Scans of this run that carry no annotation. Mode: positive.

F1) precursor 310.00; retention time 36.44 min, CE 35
productMz = [281.90, 280.90, 267.86, 246.99, 245.99, 245.00, 244.01, 203.87, 201.93, 176.99]
RelativeIntensity = [83, 13, 56, 19, 56, 24, 28, 22, 13, 100]

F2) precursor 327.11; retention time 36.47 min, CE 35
productMz = [309.03, 177.00]
RelativeIntensity = [4, 100]

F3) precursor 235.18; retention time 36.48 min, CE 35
productMz = [86.95, 85.91]
RelativeIntensity = [5, 100]

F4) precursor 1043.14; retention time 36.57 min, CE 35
productMz = [881.73, 880.72, 879.75, 719.96, 718.97, 717.94, 710.91, 549.88, 548.92, 446.89]
RelativeIntensity = [17, 82, 10, 17, 100, 5, 9, 4, 25, 6]

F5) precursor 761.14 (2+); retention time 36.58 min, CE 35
productMz = [1027.74, 1026.79, 864.91, 515.02, 514.47, 513.95, 433.45, 432.95, 334.05, 332.93]
RelativeIntensity = [8, 17, 6, 14, 42, 100, 5, 9, 5, 28]

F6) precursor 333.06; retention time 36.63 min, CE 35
productMz = [319.01, 318.00]
RelativeIntensity = [14, 100]

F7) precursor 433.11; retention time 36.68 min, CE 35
productMz = [288.00, 287.02]
RelativeIntensity = [14, 100]

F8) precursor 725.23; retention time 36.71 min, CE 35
productMz = [579.94, 578.92, 560.97, 432.97, 415.04, 397.05, 353.02, 329.10, 287.01]
RelativeIntensity = [3, 63, 6, 100, 8, 9, 3, 4, 35]

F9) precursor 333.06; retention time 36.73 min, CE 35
productMz = [318.96, 317.98]
RelativeIntensity = [14, 100]

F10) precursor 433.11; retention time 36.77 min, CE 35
productMz = [288.01, 287.01]
RelativeIntensity = [14, 100]

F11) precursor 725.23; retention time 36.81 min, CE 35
productMz = [580.02, 579.76, 578.95, 560.95, 432.95, 415.01, 397.07, 328.93, 287.00]
RelativeIntensity = [5, 5, 63, 6, 100, 7, 12, 4, 36]

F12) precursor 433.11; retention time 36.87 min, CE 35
productMz = [287.99, 286.98]
RelativeIntensity = [13, 100]

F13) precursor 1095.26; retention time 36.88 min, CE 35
productMz = [948.86, 518.09, 517.00]
RelativeIntensity = [4, 4, 100]

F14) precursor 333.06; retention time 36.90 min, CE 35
productMz = [318.96, 317.92]
RelativeIntensity = [18, 100]

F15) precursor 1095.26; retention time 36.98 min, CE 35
productMz = [948.90, 516.96]
RelativeIntensity = [6, 100]

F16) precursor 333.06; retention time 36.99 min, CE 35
productMz = [318.93, 318.00]
RelativeIntensity = [13, 100]

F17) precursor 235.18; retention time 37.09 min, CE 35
productMz = [86.90, 85.91]
RelativeIntensity = [5, 100]

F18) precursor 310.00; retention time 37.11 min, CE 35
productMz = [282.87, 281.91, 280.94, 267.87, 246.93, 245.99, 244.95, 243.95, 203.91, 176.91]
RelativeIntensity = [13, 100, 13, 56, 13, 58, 17, 29, 20, 15]

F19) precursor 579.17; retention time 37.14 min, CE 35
productMz = [548.02, 433.91, 432.95, 287.00]
RelativeIntensity = [4, 5, 100, 8]

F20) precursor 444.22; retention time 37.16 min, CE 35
productMz = [433.67, 432.38, 428.98, 426.49, 426.03, 425.22, 424.91, 264.83, 247.06, 246.80]
RelativeIntensity = [5, 4, 4, 56, 38, 7, 6, 100, 11, 8]

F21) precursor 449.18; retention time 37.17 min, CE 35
productMz = [288.00, 287.00]
RelativeIntensity = [14, 100]

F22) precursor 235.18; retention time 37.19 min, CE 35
productMz = [86.99, 85.96]
RelativeIntensity = [4, 100]

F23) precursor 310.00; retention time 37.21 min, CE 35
productMz = [282.92, 281.87, 280.91, 267.83, 246.89, 245.91, 244.98, 243.99, 203.86, 201.91]
RelativeIntensity = [15, 100, 14, 69, 18, 78, 24, 32, 23, 18]

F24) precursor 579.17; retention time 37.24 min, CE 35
productMz = [433.92, 432.94, 287.01]
RelativeIntensity = [9, 100, 8]

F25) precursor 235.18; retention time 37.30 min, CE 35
productMz = [86.91, 85.91]
RelativeIntensity = [4, 100]

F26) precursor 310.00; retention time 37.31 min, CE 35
productMz = [281.91, 267.82, 246.95, 245.91, 244.82, 243.95, 208.96, 203.86, 201.86, 176.88]
RelativeIntensity = [100, 68, 21, 68, 25, 31, 12, 27, 12, 19]

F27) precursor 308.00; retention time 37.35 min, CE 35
productMz = [280.94, 279.91, 265.83, 244.99, 243.91, 209.04, 208.01, 201.82, 177.00, 174.95]
RelativeIntensity = [9, 100, 63, 24, 90, 13, 7, 35, 6, 11]

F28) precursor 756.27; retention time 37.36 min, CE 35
productMz = [721.91, 720.83, 588.99, 560.06, 558.97, 540.94, 523.09, 325.14, 323.09, 311.10]
RelativeIntensity = [14, 82, 32, 11, 100, 17, 14, 20, 23, 25]

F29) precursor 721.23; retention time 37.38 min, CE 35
productMz = [588.92, 559.04, 541.00, 523.05, 365.10, 347.05, 335.09, 325.08, 322.99, 311.05]
RelativeIntensity = [11, 100, 25, 19, 11, 10, 11, 14, 54, 29]

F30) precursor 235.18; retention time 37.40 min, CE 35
productMz = [86.92, 85.91]
RelativeIntensity = [6, 100]

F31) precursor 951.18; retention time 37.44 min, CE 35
productMz = [487.07]
RelativeIntensity = [100]

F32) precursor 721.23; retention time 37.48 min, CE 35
productMz = [589.09, 559.01, 541.00, 522.99, 505.00, 401.08, 325.11, 322.99, 311.05, 291.04]
RelativeIntensity = [13, 100, 31, 17, 11, 12, 18, 45, 34, 11]

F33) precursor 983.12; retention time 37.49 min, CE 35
productMz = [821.65, 820.70, 818.75, 680.95, 659.93, 658.96, 657.99, 519.94, 518.84, 416.93]
RelativeIntensity = [35, 98, 8, 16, 29, 100, 9, 7, 37, 14]

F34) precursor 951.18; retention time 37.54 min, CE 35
productMz = [487.03]
RelativeIntensity = [100]

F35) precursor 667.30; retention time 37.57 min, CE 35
productMz = [649.09, 636.13, 635.10, 634.09, 632.13, 631.10, 511.06, 510.06, 478.01, 452.13]
RelativeIntensity = [6, 10, 29, 4, 8, 20, 27, 100, 5, 6]

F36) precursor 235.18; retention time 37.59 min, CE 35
productMz = [86.87, 85.90]
RelativeIntensity = [5, 100]

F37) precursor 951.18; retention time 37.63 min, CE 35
productMz = [487.03]
RelativeIntensity = [100]

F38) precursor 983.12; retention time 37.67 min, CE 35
productMz = [821.65, 820.73, 819.79, 818.73, 680.95, 659.97, 659.00, 657.87, 518.82, 416.98]
RelativeIntensity = [28, 91, 12, 10, 20, 24, 100, 7, 31, 13]

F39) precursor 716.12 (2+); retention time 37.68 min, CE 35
productMz = [967.85, 966.83, 804.93, 485.00, 484.47, 483.96, 464.83, 403.45, 403.05, 303.00]
RelativeIntensity = [8, 21, 4, 10, 47, 100, 4, 5, 8, 25]

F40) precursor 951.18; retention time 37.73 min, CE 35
productMz = [487.01]
RelativeIntensity = [100]

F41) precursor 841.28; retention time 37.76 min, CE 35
productMz = [694.85, 432.91, 287.00]
RelativeIntensity = [3, 100, 92]

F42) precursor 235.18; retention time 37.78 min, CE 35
productMz = [86.94, 85.96]
RelativeIntensity = [6, 100]

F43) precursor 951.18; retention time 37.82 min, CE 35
productMz = [487.01]
RelativeIntensity = [100]

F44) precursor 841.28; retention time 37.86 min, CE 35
productMz = [433.00, 287.01]
RelativeIntensity = [95, 100]

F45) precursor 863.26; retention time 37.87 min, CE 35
productMz = [719.10, 718.10, 717.17, 432.14, 431.12]
RelativeIntensity = [7, 32, 100, 3, 18]

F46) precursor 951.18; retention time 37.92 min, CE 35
productMz = [487.01]
RelativeIntensity = [100]

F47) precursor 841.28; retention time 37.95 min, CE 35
productMz = [695.03, 694.78, 432.99, 287.00]
RelativeIntensity = [3, 4, 100, 95]

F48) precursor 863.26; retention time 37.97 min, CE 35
productMz = [719.08, 718.09, 717.12, 432.18, 431.12]
RelativeIntensity = [6, 33, 100, 5, 25]

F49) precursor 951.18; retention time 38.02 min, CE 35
productMz = [487.03]
RelativeIntensity = [100]

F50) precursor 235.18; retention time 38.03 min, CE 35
productMz = [86.96, 85.99]
RelativeIntensity = [5, 100]

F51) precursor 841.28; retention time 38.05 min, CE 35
productMz = [694.92, 432.96, 286.98]
RelativeIntensity = [5, 96, 100]

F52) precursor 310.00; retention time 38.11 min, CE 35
productMz = [281.87, 280.92, 267.89, 246.98, 245.96, 244.96, 243.99, 203.91, 201.99, 176.92]
RelativeIntensity = [100, 17, 71, 21, 70, 21, 34, 27, 14, 17]

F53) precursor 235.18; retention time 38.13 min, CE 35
productMz = [86.96, 85.95]
RelativeIntensity = [5, 100]

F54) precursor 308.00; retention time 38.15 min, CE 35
productMz = [280.90, 279.95, 266.91, 265.87, 244.98, 243.93, 208.96, 207.90, 201.91, 174.87]
RelativeIntensity = [12, 100, 7, 57, 23, 88, 13, 8, 28, 11]

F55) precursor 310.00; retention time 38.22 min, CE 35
productMz = [281.92, 267.83, 246.88, 245.93, 244.92, 243.95, 208.94, 203.91, 201.82, 176.94]
RelativeIntensity = [100, 60, 13, 65, 22, 27, 12, 20, 12, 16]

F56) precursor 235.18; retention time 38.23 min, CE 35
productMz = [86.91, 85.94]
RelativeIntensity = [4, 100]

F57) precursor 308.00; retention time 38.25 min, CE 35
productMz = [280.90, 279.91, 266.77, 265.90, 245.93, 245.01, 243.99, 209.00, 201.90, 174.86]
RelativeIntensity = [10, 100, 5, 67, 6, 23, 82, 8, 33, 11]

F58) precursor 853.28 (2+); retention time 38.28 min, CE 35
productMz = [964.96, 946.24, 836.07, 834.88, 834.00, 807.31, 690.49, 678.92, 432.95, 286.97]
RelativeIntensity = [20, 28, 23, 22, 29, 23, 25, 21, 66, 100]

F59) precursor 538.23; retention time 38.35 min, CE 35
productMz = [457.60, 358.80, 342.10, 341.01, 323.10, 234.86, 204.91, 187.01, 174.99, 159.94]
RelativeIntensity = [5, 6, 6, 60, 14, 100, 21, 16, 52, 7]

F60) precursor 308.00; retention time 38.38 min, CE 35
productMz = [280.96, 279.92, 265.86, 244.96, 243.95, 209.00, 207.95, 201.86, 177.04, 174.99]
RelativeIntensity = [16, 100, 59, 24, 95, 13, 9, 33, 8, 11]

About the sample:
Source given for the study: Lotus japonicus
Mass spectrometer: LTQ-FT (Thermo Fisher Scientific)
Sample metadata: ecotype: MG-20; organism: Lotus japonicus; tissue: stem
Study: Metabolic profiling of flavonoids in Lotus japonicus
